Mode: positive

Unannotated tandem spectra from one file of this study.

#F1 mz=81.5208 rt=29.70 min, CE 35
[mz: 56.9650, int: 100.0 / mz: 79.0181, int: 87.6 / mz: 70.0128, int: 10.2]

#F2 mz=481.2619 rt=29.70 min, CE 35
[mz: 423.1779, int: 100.0 / mz: 423.1416, int: 60.8]

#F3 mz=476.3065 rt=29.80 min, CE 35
[mz: 459.1658, int: 100.0 / mz: 460.2058, int: 12.9]

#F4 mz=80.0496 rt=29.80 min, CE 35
[mz: 70.0127, int: 100.0 / mz: 77.0128, int: 42.1 / mz: 56.9648, int: 37.7 / mz: 68.0076, int: 33.3 / mz: 61.0397, int: 25.6 / mz: 61.0073, int: 14.1 / mz: 59.0022, int: 10.8 / mz: 60.0444, int: 5.1]

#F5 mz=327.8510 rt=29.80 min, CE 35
[mz: 327.8503, int: 100.0 / mz: 310.8478, int: 7.2 / mz: 133.0860, int: 4.3 / mz: 283.1746, int: 2.2 / mz: 229.9524, int: 2.0 / mz: 309.8396, int: 2.0 / mz: 283.2629, int: 1.6 / mz: 250.9998, int: 1.6 / mz: 311.1691, int: 1.1 / mz: 177.1118, int: 1.1 / mz: 303.8922, int: 1.1 / mz: 304.8580, int: 1.0 / mz: 233.0356, int: 0.8 / mz: 303.9194, int: 0.8 / mz: 283.8811, int: 0.7 / mz: 308.8578, int: 0.6 / mz: 221.1381, int: 0.5 / mz: 299.8586, int: 0.5]
